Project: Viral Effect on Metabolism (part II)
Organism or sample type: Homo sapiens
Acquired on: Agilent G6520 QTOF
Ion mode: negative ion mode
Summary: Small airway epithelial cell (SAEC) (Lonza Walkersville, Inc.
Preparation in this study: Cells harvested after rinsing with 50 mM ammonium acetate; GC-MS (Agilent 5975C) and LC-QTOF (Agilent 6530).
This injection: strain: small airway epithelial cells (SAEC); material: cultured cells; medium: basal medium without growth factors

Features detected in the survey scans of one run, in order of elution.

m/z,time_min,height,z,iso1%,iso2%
305.028,4.84,1.1e3,-,-,-
941.002,4.84,9.3e2,-,-,-
807.990,4.84,9.0e2,-,-,-
195.046,4.86,8.2e2,-,-,-
416.266,4.87,9.9e2,-,-,-
263.103,4.87,9.5e2,-,-,-
285.181,4.89,1.5e3,-,-,-
265.146,4.89,1.3e3,-,-,-
351.093,4.89,1.2e3,-,-,-
234.049,4.89,1.1e3,-,-,-
365.109,4.89,1.1e3,-,-,-
282.251,4.89,7.6e2,-,-,-
217.004,4.91,7.7e2,-,-,-
291.101,4.92,1.3e3,-,-,-
248.052,4.92,1.3e3,-,-,-
327.012,4.92,1.2e3,-,-,-
156.953,4.92,1.1e3,-,-,-
234.999,4.92,9.1e2,-,-,-
433.290,4.94,1.2e3,-,-,-
334.143,4.94,1.0e3,-,-,-
287.099,4.94,1.0e3,-,-,-
267.159,4.94,8.7e2,-,-,-
249.978,4.94,7.6e2,-,-,-
165.021,4.96,1.2e3,-,-,-
448.261,4.96,8.2e2,-,-,-
354.855,4.97,8.4e2,-,-,-
285.178,4.99,1.7e3,-,-,-
430.973,4.99,1.7e3,-,-,-
194.936,4.99,1.5e3,-,-,-
125.007,4.99,1.0e3,-,-,-
607.380,4.99,9.2e2,-,-,-
188.938,5.01,1.4e3,-,-,-
581.367,5.02,9.1e2,-,-,-
352.033,5.04,7.6e2,-,-,-
447.271,5.06,1.2e3,-,-,-
194.058,5.06,9.8e2,-,-,-
185.154,5.07,1.2e3,-,-,-
262.075,5.07,1.0e3,-,-,-
244.985,5.12,9.7e2,-,-,-
327.015,5.14,1.2e3,-,-,-
780.027,5.14,1.1e3,-,-,-
344.981,5.16,1.4e3,-,-,-
234.047,5.16,1.3e3,-,-,-
125.009,5.16,9.0e2,-,-,-
263.046,5.17,1.6e3,-,-,-
248.053,5.17,1.4e3,-,-,-
204.913,5.17,1.4e3,-,-,-
265.148,5.17,1.2e3,-,-,-
220.065,5.19,1.3e3,-,-,-
262.071,5.19,1.3e3,-,-,-
414.252,5.19,8.6e2,-,-,-
291.100,5.21,1.0e3,-,-,-
249.974,5.21,7.7e2,-,-,-
271.011,5.24,1.0e3,-,-,-
269.249,5.24,1.0e3,-,-,-
351.097,5.24,9.5e2,-,-,-
286.909,5.24,8.2e2,-,-,-
432.263,5.26,8.4e2,-,-,-
263.102,5.26,8.2e2,-,-,-
326.024,5.29,8.5e2,-,-,-
248.049,5.31,1.7e3,-,-,-
286.911,5.31,1.2e3,-,-,-
156.950,5.31,9.3e2,-,-,-
313.179,5.32,1.4e3,-,-,-
245.040,5.32,1.1e3,-,-,-
210.921,5.32,1.0e3,-,-,-
192.903,5.32,7.8e2,-,-,-
250.981,5.34,8.9e2,-,-,-
344.985,5.36,1.2e3,-,-,-
352.854,5.36,8.9e2,-,-,-
176.983,5.37,1.3e3,-,-,-
183.007,5.37,1.2e3,-,-,-
448.265,5.37,8.9e2,-,-,-
480.968,5.39,1.4e3,-,-,-
311.169,5.39,1.2e3,-,-,-
258.919,5.39,1.1e3,-,-,-
416.269,5.39,9.4e2,-,-,-
581.366,5.41,9.3e2,-,-,-
269.044,5.42,1.4e3,-,-,-
119.976,5.42,9.5e2,-,-,-
235.001,5.42,8.5e2,-,-,-
316.063,5.42,8.5e2,-,-,-
194.986,5.44,1.2e3,-,-,-
186.973,5.44,8.6e2,-,-,-
354.852,5.46,9.8e2,-,-,-
194.937,5.47,1.5e3,-,-,-
433.290,5.47,1.5e3,-,-,-
341.029,5.47,1.2e3,-,-,-
1177.244,5.47,1.0e3,-,-,-
351.092,5.47,9.1e2,-,-,-
210.922,5.49,1.1e3,-,-,-
345.088,5.52,1.5e3,-,-,-
291.103,5.52,1.2e3,-,-,-
271.163,5.52,8.4e2,-,-,-
249.973,5.52,8.2e2,-,-,-
250.034,5.52,7.7e2,-,-,-
325.183,5.54,1.4e3,-,-,-
265.150,5.54,1.4e3,-,-,-
234.999,5.54,9.2e2,-,-,-
292.987,5.54,7.6e2,-,-,-
